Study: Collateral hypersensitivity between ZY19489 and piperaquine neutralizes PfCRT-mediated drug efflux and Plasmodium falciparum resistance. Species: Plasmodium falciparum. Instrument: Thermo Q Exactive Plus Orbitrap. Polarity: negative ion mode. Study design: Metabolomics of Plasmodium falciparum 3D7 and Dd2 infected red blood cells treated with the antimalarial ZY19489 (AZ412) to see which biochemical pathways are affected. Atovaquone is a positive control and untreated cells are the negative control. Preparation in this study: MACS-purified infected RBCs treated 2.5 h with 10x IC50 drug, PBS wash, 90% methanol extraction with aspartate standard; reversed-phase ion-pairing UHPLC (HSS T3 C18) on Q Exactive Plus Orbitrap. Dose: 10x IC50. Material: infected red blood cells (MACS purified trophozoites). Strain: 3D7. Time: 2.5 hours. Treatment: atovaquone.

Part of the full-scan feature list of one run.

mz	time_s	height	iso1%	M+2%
326.203	909	1.6e5	-	-
287.130	909	1.1e5	-	-
358.225	909	8.8e4	18	-
315.128	909	8.6e4	-	-
221.121	909	8.1e4	-	-
167.072	909	6.4e4	-	-
333.193	909	6.3e4	-	-
293.120	909	5.4e4	-	-
341.196	909	5.3e4	-	-
357.050	910	1.3e5	-	-
261.097	910	1.0e5	-	-
185.100	910	7.5e4	-	-
286.133	911	7.9e4	-	-
217.126	911	7.7e4	-	-
392.267	911	7.7e4	-	-
260.100	911	6.1e4	-	-
263.135	911	5.9e4	-	-
320.063	912	3.4e5	14	-
388.272	912	3.2e5	21	-
224.130	912	8.9e4	-	-
258.135	912	8.6e4	-	-
245.121	912	7.5e4	-	-
263.112	912	9.9e4	-	-
242.213	913	6.5e4	-	-
264.138	913	1.2e5	-	-
159.107	913	1.1e5	-	-
401.340	914	9.2e4	-	-
159.089	914	6.3e4	-	-
345.277	915	2.2e5	21	-
198.114	915	1.8e5	-	-
242.141	915	1.1e5	-	-
357.143	915	9.3e4	-	-
357.205	915	5.7e4	-	-
143.108	915	2.8e5	-	-
214.146	915	1.0e5	-	-
284.224	915	8.9e4	-	-
186.078	915	8.8e4	-	-
203.093	915	7.6e4	-	-
169.062	915	7.1e4	-	-
165.038	915	6.1e4	-	-
453.214	915	6.0e4	-	-
231.088	916	1.3e5	-	-
337.148	916	8.0e4	-	-
481.086	916	4.2e5	19	-
323.132	916	2.8e5	14	16
344.137	916	1.8e5	17	-
455.230	916	1.4e5	28	-
439.160	916	1.3e5	19	-
163.062	916	6.6e4	-	-
793.225	916	6.4e4	50	-
385.188	917	3.5e5	19	-
123.625	917	3.0e5	-	-
360.131	917	1.2e5	-	-
603.263	917	1.0e5	42	-
401.183	917	7.2e4	-	-
322.135	917	6.8e4	-	-
123.016	917	5.8e4	-	-
367.139	917	5.8e4	-	-
495.082	918	1.4e5	-	-
480.089	918	1.2e5	-	-
171.013	918	5.8e4	-	-
387.167	918	5.6e4	-	-
360.164	918	9.1e4	-	-
443.230	919	5.2e5	23	-
188.098	919	6.9e4	-	-
189.094	919	2.6e5	-	-
227.091	919	9.4e4	-	-
243.172	919	8.2e4	-	-
374.256	919	8.1e4	-	-
232.105	919	7.4e4	-	-
250.116	920	2.1e5	-	-
442.210	920	2.0e5	24	-
259.098	920	1.7e5	-	-
258.102	920	1.3e5	-	-
305.198	920	9.4e4	-	-
215.093	920	8.5e4	-	-
471.225	920	6.5e4	-	-
291.182	920	6.1e4	-	-
235.097	920	5.7e4	-	-
251.112	921	4.5e5	9	-
258.208	921	5.9e4	-	-
186.114	921	2.2e5	11	-
261.135	921	8.9e4	-	-
226.070	921	5.9e4	-	-
143.072	922	4.8e5	7	21
111.082	922	4.3e5	9	-
279.107	922	1.9e5	10	-
204.125	922	9.0e4	-	-
250.092	922	5.4e4	-	-
225.114	922	4.6e5	12	-
171.103	922	4.4e5	-	-
278.111	922	9.5e4	-	-
170.119	923	3.8e5	-	-
233.104	923	2.2e5	-	-
304.554	923	8.6e4	-	-
165.039	923	6.3e4	-	-
188.093	924	1.8e5	-	-
290.198	924	7.9e4	-	-
199.957	924	7.2e4	-	-
174.961	924	5.4e4	-	-
168.103	925	1.8e5	-	-
657.944	925	6.6e4	-	-
503.961	925	7.7e4	-	-
465.984	927	2.2e5	-	-
189.077	927	1.6e5	-	-
359.126	927	6.2e4	-	-
399.324	927	1.2e5	30	-
276.108	927	9.7e4	-	-
579.029	928	1.4e5	18	-
227.130	928	1.2e5	-	-
142.088	928	9.3e4	-	-
153.016	928	1.1e5	-	-
281.123	928	9.4e4	-	-
357.145	928	6.9e4	-	-
163.062	929	1.8e5	-	-
457.246	929	1.6e5	26	-
495.082	929	1.5e5	21	-
360.131	929	1.1e5	-	-
443.230	929	1.0e5	31	-
328.250	929	8.7e4	20	-
202.109	929	8.1e4	-	-
627.124	929	6.7e4	26	-
159.067	930	2.3e5	-	-
323.132	930	2.1e5	16	14
385.188	930	1.4e5	21	-
344.137	930	9.7e4	-	-
409.560	930	8.0e4	30	-
473.100	930	5.5e4	-	-
305.161	931	1.8e5	16	-
439.160	931	1.1e5	26	-
337.148	931	7.6e4	-	-
480.089	931	7.2e4	-	-
374.927	931	5.8e4	-	-
367.139	931	5.5e4	-	-
481.086	931	2.9e5	16	-
603.263	931	2.0e5	37	-
543.967	931	1.3e5	-	-
595.278	931	1.2e5	32	-
506.974	932	1.0e5	-	-
697.950	932	9.9e4	-	-
411.146	932	9.0e4	12	-
410.150	933	6.9e4	-	-
504.945	934	1.1e5	13	-
300.219	934	8.2e4	20	-
264.944	934	5.9e4	-	-
658.927	934	1.1e5	11	-
638.033	934	5.9e4	19	-
388.946	935	1.0e5	-	-
748.923	936	1.7e5	14	6
462.900	936	1.6e5	6	4
387.167	936	9.7e4	26	-
706.878	936	6.5e4	-	-
552.895	937	2.0e5	7	5
362.921	937	7.7e4	-	-
290.949	937	6.1e4	-	-
448.903	937	6.0e4	-	-
303.193	938	2.7e5	15	-
286.167	938	1.4e5	16	-
771.950	940	3.8e5	14	5
400.946	940	1.7e5	7	-
306.193	941	8.5e4	15	-
350.181	942	6.3e4	15	-
603.958	943	3.2e5	13	4
703.937	943	1.5e5	12	5
282.149	943	2.5e5	13	31
524.963	943	1.4e5	8	-
620.428	943	9.2e4	39	-
621.931	943	5.3e4	-	-
734.866	944	2.5e5	15	6
480.984	945	3.7e5	10	-
366.929	945	1.0e5	-	-
489.996	946	4.2e5	10	2
360.183	947	5.4e4	16	-
357.277	947	8.2e4	22	-
313.130	948	2.3e5	15	2
373.152	949	2.7e5	19	-
262.039	950	2.6e5	-	-
300.255	950	1.6e5	18	-
411.397	952	8.2e4	27	-
392.265	955	1.9e5	16	-
391.269	956	9.1e4	13	32
275.070	957	8.7e4	14	-
415.356	960	1.6e5	25	3
256.229	962	2.3e5	18	-
652.213	964	8.3e4	29	7
333.112	965	2.2e5	18	34
411.146	965	1.5e5	14	9
323.132	965	9.9e4	19	9
481.086	965	7.4e4	16	-
410.150	966	1.1e5	15	18
361.272	966	8.4e4	21	-
495.082	966	6.4e4	17	-
301.251	966	1.5e5	19	-
371.061	968	1.7e5	23	5
272.115	968	8.4e4	13	-
348.150	973	1.1e5	-	-
356.209	975	1.1e5	18	-
260.188	975	1.0e5	15	-
399.324	977	1.8e5	25	-
270.208	977	1.2e5	16	-
475.356	978	8.9e4	30	-
254.214	978	8.7e4	17	-
385.309	978	8.6e4	25	-
268.229	978	7.6e4	20	-
382.225	978	7.5e4	24	-
293.081	979	1.9e5	17	-
364.214	979	1.4e5	21	-
332.992	979	6.0e4	9	-
262.039	979	4.8e5	-	-
263.035	979	3.2e5	-	-
350.199	979	9.0e4	22	-
293.035	979	5.4e4	13	-
261.043	980	3.0e5	-	-
594.007	980	8.3e4	15	-
260.151	980	6.4e4	-	-
298.240	981	8.4e4	19	-
292.139	981	7.2e4	-	-
284.224	983	8.9e4	17	-
535.086	984	7.9e4	38	-
263.112	984	5.5e4	-	-
299.235	985	7.1e4	19	-
415.319	987	8.6e4	25	-
388.272	989	1.5e5	23	-
515.408	989	5.8e4	34	-
432.262	990	7.6e4	25	-
499.414	990	5.7e4	27	-
273.114	990	3.7e5	10	7
264.132	990	2.7e5	9	20
327.200	990	2.1e5	17	-
317.121	990	1.2e5	8	-
316.125	990	1.2e5	7	8
357.050	990	1.1e5	10	-
341.196	990	9.4e4	19	5
271.121	990	7.1e4	9	35
272.118	991	2.7e5	9	14
287.130	991	6.2e4	10	-
397.309	992	1.3e5	28	-
517.424	993	1.5e5	32	5
339.146	993	6.6e4	18	-
256.156	994	9.5e4	16	-
250.182	994	7.5e4	15	-
446.350	994	5.2e4	30	-
261.135	994	9.5e4	14	-
456.298	994	6.6e4	27	-
392.265	996	1.4e5	15	-
391.269	996	6.3e4	15	33
290.198	997	5.5e4	19	-
296.188	998	2.7e5	17	-
300.219	998	9.6e4	18	-
355.141	998	7.7e4	20	-
335.218	998	7.7e4	-	-
406.282	999	3.9e5	23	2
360.183	1001	1.5e5	12	4
359.186	1001	1.1e5	13	17
282.149	1002	2.4e5	13	30
292.178	1002	8.2e4	14	-
272.168	1002	6.6e4	-	-
359.126	1002	1.3e5	22	-
395.293	1002	6.6e4	-	-
306.193	1002	5.6e4	-	-
268.229	1004	1.8e5	19	-
287.199	1006	3.6e5	16	-
263.154	1006	7.1e4	14	33
273.183	1007	7.2e4	14	-
264.245	1007	6.1e4	18	-
393.291	1007	7.1e4	24	28
357.314	1008	4.6e5	22	2
259.167	1009	2.6e5	12	-
258.172	1009	9.2e4	14	34
279.107	1009	8.8e4	9	-
339.146	1011	5.7e4	18	-
634.323	1011	3.7e5	33	6
459.309	1013	7.8e4	26	-
306.155	1013	6.6e4	11	-
316.162	1013	5.3e4	-	-
317.158	1013	4.2e5	2	25
294.133	1013	1.4e5	15	-
425.267	1014	5.7e4	27	-
326.198	1019	1.6e5	18	-
302.198	1021	1.5e5	18	-
262.039	1021	4.8e5	-	-
263.035	1021	3.1e5	-	-
260.046	1021	1.0e5	-	-
254.141	1023	1.7e5	14	-
258.136	1024	8.9e4	12	-
268.120	1024	7.4e4	16	-
345.277	1025	1.0e5	19	-
355.141	1025	1.0e5	19	-
285.256	1025	8.4e4	18	-
413.340	1026	7.9e4	24	-
401.340	1028	8.3e4	25	-
392.265	1029	2.0e5	15	-
391.269	1029	9.6e4	18	32
355.262	1030	2.5e5	21	-
404.288	1030	9.2e4	-	-
268.193	1031	5.8e4	16	-
382.259	1032	6.6e4	-	-
459.382	1033	6.2e4	24	-
303.193	1034	9.8e4	15	-
503.389	1034	5.2e4	24	-
290.140	1035	7.0e4	10	22
317.245	1036	3.0e5	18	-
529.424	1036	8.5e4	33	-
289.144	1036	5.3e4	-	-
333.151	1036	9.2e4	-	-
250.182	1036	6.7e4	16	-
334.148	1037	9.6e4	8	19
660.247	1037	7.6e4	29	-
426.108	1037	5.7e4	13	-
264.138	1038	2.3e5	12	33
342.230	1038	1.5e5	21	-
445.701	1038	8.1e4	12	-
388.272	1038	6.4e4	24	-
252.198	1038	5.5e4	16	-
310.240	1038	2.1e5	18	-
892.409	1039	1.2e5	45	11
429.371	1039	1.2e5	27	-
499.414	1039	9.7e4	30	-
261.135	1040	9.6e4	13	-
324.256	1041	8.2e4	26	-
366.233	1041	6.2e4	17	-
332.263	1042	2.9e5	16	3
376.270	1042	1.9e5	17	-
375.273	1042	9.8e4	17	33
352.248	1042	6.5e4	18	-
331.266	1043	6.3e4	15	73
390.249	1043	5.4e4	17	-
284.224	1043	4.7e5	17	2
256.120	1043	7.0e4	12	-
390.213	1043	5.4e4	17	-
351.267	1045	1.1e5	21	-
483.418	1047	7.2e4	-	-
258.172	1047	1.8e5	16	-
270.136	1049	1.1e5	-	-
397.309	1049	1.9e5	27	-
334.186	1050	1.4e5	13	-
271.240	1050	1.2e5	17	-
331.262	1050	8.9e4	-	-
333.190	1050	6.8e4	-	-
258.136	1051	3.0e5	13	-
375.280	1053	1.7e5	23	33
364.161	1053	5.9e4	14	-
385.309	1053	2.3e5	23	-
339.303	1053	1.4e5	24	-
359.256	1054	2.6e5	20	-
529.015	1055	1.5e5	21	-
379.298	1055	9.8e4	23	-
332.209	1055	8.5e4	17	-
288.146	1055	6.5e4	-	-
278.177	1056	4.1e5	18	-
289.128	1056	1.2e5	10	-
293.140	1057	1.0e5	17	-
288.132	1057	5.7e4	-	-
286.203	1057	5.2e4	18	-
338.199	1058	1.7e5	21	-
301.214	1058	9.5e4	16	-
334.150	1059	7.7e4	-	-
552.440	1059	7.0e4	34	-
269.188	1059	5.4e4	-	-
491.315	1059	5.3e4	25	-
250.182	1059	2.7e5	17	-
441.299	1059	1.3e5	23	-
410.077	1059	1.1e5	13	-
316.162	1059	8.3e4	-	-
346.147	1059	8.2e4	13	-
459.308	1059	7.4e4	19	-
425.268	1060	2.6e5	25	-
294.133	1060	1.8e5	15	-
345.151	1060	6.7e4	-	-
425.304	1060	6.5e4	25	-
389.158	1060	5.3e4	-	-
447.249	1060	5.2e4	23	-
439.283	1061	1.8e5	25	-
422.304	1061	1.4e5	24	-
457.403	1062	6.6e4	-	-
427.319	1062	6.4e4	25	31
356.209	1064	2.4e5	18	-
276.030	1064	1.2e5	-	-
428.315	1064	8.0e4	25	-
358.908	1064	7.8e4	-	-
375.273	1064	5.8e4	-	-
296.188	1064	5.0e5	17	-
700.315	1064	4.7e5	38	8
332.263	1064	3.5e5	18	-
376.270	1064	1.2e5	15	-
266.214	1064	9.6e4	16	-
331.266	1064	8.4e4	14	74
366.233	1064	7.4e4	14	-
352.248	1064	6.4e4	20	-
328.251	1065	1.5e5	20	-
260.188	1065	8.2e4	-	-
342.193	1065	5.9e4	-	-
260.151	1066	2.8e5	14	-
551.062	1066	6.3e4	-	-
261.135	1067	3.3e5	12	-
279.020	1067	6.1e4	-	-
282.245	1068	2.0e5	19	-
530.175	1068	1.6e5	25	33
282.136	1068	9.7e4	16	-
368.151	1068	8.5e4	-	-
